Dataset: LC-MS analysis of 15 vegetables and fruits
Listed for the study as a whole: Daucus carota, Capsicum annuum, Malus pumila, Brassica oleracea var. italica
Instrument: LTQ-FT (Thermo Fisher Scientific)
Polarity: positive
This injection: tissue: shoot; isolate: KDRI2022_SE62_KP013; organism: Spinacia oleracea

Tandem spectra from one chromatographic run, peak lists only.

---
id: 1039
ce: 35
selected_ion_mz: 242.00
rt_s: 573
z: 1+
x: [184.84,197.91,202.88,225.90]
ab: [0.198,0.099,0.106,1.000]

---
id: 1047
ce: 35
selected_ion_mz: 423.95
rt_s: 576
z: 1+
x: [310.97,311.88,312.93,379.88,384.86,402.33]
ab: [0.045,0.087,0.037,0.105,1.000,0.226]

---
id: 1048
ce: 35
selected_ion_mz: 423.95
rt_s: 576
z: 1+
x: [308.86,309.93,310.95,311.95,328.92,378.90,382.83,383.86,396.61,401.36]
ab: [0.068,0.042,0.252,0.047,0.052,0.269,0.069,1.000,0.090,0.212]

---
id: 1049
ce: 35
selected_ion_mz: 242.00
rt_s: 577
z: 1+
x: [184.88,198.01,202.88,225.83]
ab: [0.121,0.066,0.080,1.000]

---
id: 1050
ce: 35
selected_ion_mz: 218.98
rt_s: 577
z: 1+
x: [200.76,218.80]
ab: [1.000,0.048]

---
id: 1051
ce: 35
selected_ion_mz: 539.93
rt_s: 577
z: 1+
x: [424.94,425.90,426.92,443.76,493.84,494.99,511.78,512.92]
ab: [0.060,0.162,0.087,0.034,1.000,0.149,0.333,0.073]

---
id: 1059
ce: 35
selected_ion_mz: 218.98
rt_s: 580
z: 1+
x: [200.77,218.81]
ab: [1.000,0.057]

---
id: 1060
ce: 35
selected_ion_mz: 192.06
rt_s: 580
x: [120.02,149.91,150.88,156.07,169.11,171.04,171.88,173.95,177.00,182.97]
ab: [0.120,0.460,1.000,0.477,0.122,0.358,0.337,0.425,0.146,0.321]

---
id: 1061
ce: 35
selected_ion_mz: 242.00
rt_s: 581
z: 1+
x: [184.91,198.01,202.91,225.81]
ab: [0.160,0.080,0.127,1.000]

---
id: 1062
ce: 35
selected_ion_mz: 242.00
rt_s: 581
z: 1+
x: [182.93,183.87,196.85,198.95,200.78,201.85,214.92,224.84]
ab: [0.080,0.375,0.285,0.078,0.031,0.156,0.058,1.000]

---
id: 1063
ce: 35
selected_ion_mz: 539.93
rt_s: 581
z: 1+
x: [425.17,425.94,426.98,444.21,493.87,494.87,511.73,512.81]
ab: [0.070,0.115,0.150,0.038,1.000,0.149,0.294,0.036]

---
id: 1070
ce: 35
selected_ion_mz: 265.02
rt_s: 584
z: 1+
x: [223.82,241.78]
ab: [1.000,0.167]

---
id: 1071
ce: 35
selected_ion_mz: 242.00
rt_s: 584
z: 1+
x: [182.93,195.88,223.83,241.79]
ab: [0.113,0.055,1.000,0.073]

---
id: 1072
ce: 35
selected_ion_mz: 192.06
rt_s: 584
x: [118.87,135.71,150.09,150.87,156.06,168.60,171.29,173.78,174.83,182.99]
ab: [0.383,0.280,0.390,1.000,0.582,0.299,0.747,0.509,0.290,0.406]

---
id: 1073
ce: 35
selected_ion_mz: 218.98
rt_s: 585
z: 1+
x: [200.78,218.87]
ab: [1.000,0.051]

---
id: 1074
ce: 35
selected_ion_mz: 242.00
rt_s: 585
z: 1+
x: [182.99,183.89,196.90,198.92,201.90,214.76,224.90]
ab: [0.096,0.398,0.343,0.066,0.159,0.083,1.000]

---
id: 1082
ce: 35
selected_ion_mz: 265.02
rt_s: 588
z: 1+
x: [223.88,241.76]
ab: [1.000,0.146]

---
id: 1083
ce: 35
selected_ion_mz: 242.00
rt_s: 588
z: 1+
x: [182.89,195.87,200.86,213.88,223.86,241.74]
ab: [0.318,0.150,0.065,0.033,1.000,0.072]

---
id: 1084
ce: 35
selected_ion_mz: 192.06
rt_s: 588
x: [118.88,135.89,149.84,150.86,156.09,169.03,171.33,173.84,180.74,183.17]
ab: [0.186,0.180,0.907,1.000,0.486,0.169,0.412,0.613,0.188,0.173]

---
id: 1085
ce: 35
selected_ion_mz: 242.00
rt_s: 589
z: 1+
x: [183.02,183.85,196.92,198.89,200.80,201.85,214.91,224.91]
ab: [0.093,0.420,0.312,0.097,0.071,0.116,0.075,1.000]

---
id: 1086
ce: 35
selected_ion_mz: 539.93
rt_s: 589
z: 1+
x: [424.95,425.94,427.03,443.81,444.77,492.88,493.97,494.95,511.73,512.79]
ab: [0.145,0.161,0.195,0.049,0.101,0.058,1.000,0.190,0.396,0.073]

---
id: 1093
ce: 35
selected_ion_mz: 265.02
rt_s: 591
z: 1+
x: [223.83,241.78]
ab: [1.000,0.147]

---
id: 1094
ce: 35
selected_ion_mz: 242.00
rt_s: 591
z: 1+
x: [182.90,195.94,200.86,223.86,241.69]
ab: [0.157,0.080,0.033,1.000,0.074]

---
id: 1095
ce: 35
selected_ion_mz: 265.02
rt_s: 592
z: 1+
x: [225.80,243.87]
ab: [1.000,0.130]

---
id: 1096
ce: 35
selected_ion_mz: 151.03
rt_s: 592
x: [109.80,127.82]
ab: [1.000,0.043]

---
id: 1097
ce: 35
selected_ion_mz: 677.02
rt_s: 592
x: [446.18,454.99,523.86,560.71,563.09,603.80,630.91,631.90,633.44,658.89]
ab: [0.106,0.115,0.110,0.156,0.274,0.118,1.000,0.167,0.115,0.116]

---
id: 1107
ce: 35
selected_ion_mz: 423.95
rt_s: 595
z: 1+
x: [382.86,400.49]
ab: [1.000,0.189]

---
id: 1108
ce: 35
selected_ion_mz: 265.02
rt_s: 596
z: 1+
x: [225.78,243.23,243.89]
ab: [1.000,0.039,0.105]

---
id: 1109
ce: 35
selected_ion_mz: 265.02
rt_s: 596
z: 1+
x: [223.98,224.87,242.73]
ab: [0.089,1.000,0.160]

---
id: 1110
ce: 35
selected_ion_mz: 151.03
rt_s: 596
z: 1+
x: [109.82,127.85]
ab: [1.000,0.048]

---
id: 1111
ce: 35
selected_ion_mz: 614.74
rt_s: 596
x: [499.05,500.92,537.43,567.80,568.91,584.69,585.36,586.12,587.84,596.34]
ab: [0.033,0.052,0.038,0.536,1.000,0.116,0.144,0.319,0.031,0.037]

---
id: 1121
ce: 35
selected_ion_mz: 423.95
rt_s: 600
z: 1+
x: [382.83,400.36]
ab: [1.000,0.181]

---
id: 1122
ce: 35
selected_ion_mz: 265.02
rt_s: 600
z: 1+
x: [225.82,243.87]
ab: [1.000,0.126]

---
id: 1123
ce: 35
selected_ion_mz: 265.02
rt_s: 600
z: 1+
x: [224.82,242.26,242.90]
ab: [1.000,0.033,0.138]

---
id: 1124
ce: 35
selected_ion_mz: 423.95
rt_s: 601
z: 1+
x: [379.79,384.87,401.92,402.68]
ab: [0.035,1.000,0.078,0.166]

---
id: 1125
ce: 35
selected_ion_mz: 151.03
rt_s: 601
x: [109.79,127.74]
ab: [1.000,0.041]

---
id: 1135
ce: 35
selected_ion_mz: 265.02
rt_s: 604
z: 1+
x: [224.15,224.84,242.67]
ab: [0.120,1.000,0.162]

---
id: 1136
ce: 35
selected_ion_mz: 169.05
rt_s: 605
x: [127.85,145.81]
ab: [1.000,0.051]

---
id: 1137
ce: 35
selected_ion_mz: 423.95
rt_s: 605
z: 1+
x: [382.86,400.14,400.75]
ab: [1.000,0.088,0.109]

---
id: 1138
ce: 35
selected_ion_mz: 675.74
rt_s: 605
x: [528.08,551.19,562.18,573.02,582.49,615.51,630.52,637.56,639.48,657.91]
ab: [0.300,0.384,0.260,0.178,0.321,0.177,1.000,0.306,0.117,0.084]

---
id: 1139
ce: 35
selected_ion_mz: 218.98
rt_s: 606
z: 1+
x: [177.96,200.77,218.83]
ab: [0.039,1.000,0.070]

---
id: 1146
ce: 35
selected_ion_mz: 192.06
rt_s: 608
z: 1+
x: [149.84,150.89,156.17,164.11,171.45,173.84,182.96,183.70]
ab: [0.432,1.000,0.058,0.033,0.075,0.178,0.074,0.038]

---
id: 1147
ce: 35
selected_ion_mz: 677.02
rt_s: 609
x: [520.86,522.77,523.86,531.20,560.77,571.78,602.81,630.99,653.53,658.89]
ab: [0.532,0.284,0.700,0.283,0.339,0.868,0.712,1.000,0.228,0.370]

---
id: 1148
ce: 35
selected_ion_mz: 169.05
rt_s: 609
x: [127.87,145.77,150.87]
ab: [1.000,0.056,0.035]

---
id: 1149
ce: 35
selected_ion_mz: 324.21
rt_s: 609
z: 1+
x: [212.02,268.12,283.01]
ab: [0.038,1.000,0.044]

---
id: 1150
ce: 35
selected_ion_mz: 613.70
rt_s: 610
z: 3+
x: [499.03,503.25,551.42,566.96,567.80,584.58,585.58,590.13,595.44,604.23]
ab: [0.214,0.165,0.132,0.584,1.000,0.257,0.276,0.162,0.291,0.324]

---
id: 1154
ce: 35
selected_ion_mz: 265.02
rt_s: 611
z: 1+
x: [223.85,241.64]
ab: [1.000,0.133]

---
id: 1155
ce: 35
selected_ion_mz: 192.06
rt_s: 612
x: [118.86,147.78,149.75,150.84,163.88,171.25,173.92,179.99,182.97]
ab: [0.042,0.033,0.550,1.000,0.103,0.080,0.168,0.055,0.170]

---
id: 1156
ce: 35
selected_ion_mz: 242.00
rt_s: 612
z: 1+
x: [182.88,195.90,201.00,223.83,232.84,241.69]
ab: [0.044,0.042,0.044,1.000,0.065,0.074]

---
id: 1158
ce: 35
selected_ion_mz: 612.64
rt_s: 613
x: [497.09,498.26,499.23,500.85,548.16,549.01,566.17,567.12,594.32,598.39]
ab: [0.202,0.548,0.352,0.084,0.137,0.169,1.000,0.637,0.163,0.109]

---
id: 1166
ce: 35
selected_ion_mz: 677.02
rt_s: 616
x: [384.95,531.07,562.98,580.97,604.28,611.15,631.10,653.89,655.72,660.79]
ab: [1.000,0.792,0.604,0.865,0.966,0.674,0.958,0.527,0.782,0.569]

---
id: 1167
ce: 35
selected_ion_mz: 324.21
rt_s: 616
x: [268.13,283.05,300.86]
ab: [1.000,0.155,0.042]

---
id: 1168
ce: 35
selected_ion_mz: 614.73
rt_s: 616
x: [383.36,384.18,498.29,499.54,500.29,563.91,565.57,568.18,569.11,596.00]
ab: [0.516,0.276,0.323,0.344,0.785,0.267,0.306,1.000,0.626,0.532]

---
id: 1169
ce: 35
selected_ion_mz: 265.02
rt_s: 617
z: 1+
x: [223.85,241.79]
ab: [1.000,0.142]

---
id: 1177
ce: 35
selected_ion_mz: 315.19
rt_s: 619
x: [297.11,298.12]
ab: [0.980,1.000]

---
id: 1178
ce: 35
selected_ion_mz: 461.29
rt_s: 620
x: [315.17,437.67,443.30]
ab: [1.000,0.038,0.036]

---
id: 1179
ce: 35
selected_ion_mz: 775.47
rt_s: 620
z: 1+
x: [483.38,628.13,629.06,657.88,692.93,701.99,710.78,721.28,729.37,736.80]
ab: [0.354,0.315,0.300,0.378,0.619,1.000,0.322,0.447,0.407,0.309]

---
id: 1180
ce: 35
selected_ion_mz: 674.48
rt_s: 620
x: [484.86,486.09,527.73,528.43,534.44,537.17,600.57,619.39,642.45,644.38]
ab: [0.425,0.468,0.470,1.000,0.416,0.421,0.610,0.580,0.731,0.354]

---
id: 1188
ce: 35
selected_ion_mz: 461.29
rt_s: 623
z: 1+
x: [315.15]
ab: [1.000]

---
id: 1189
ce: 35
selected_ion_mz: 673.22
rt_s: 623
x: [472.43,527.28,534.26,591.91,599.88,627.17,641.05,641.67,654.77,655.57]
ab: [0.248,1.000,0.462,0.331,0.516,0.648,0.486,0.267,0.373,0.306]
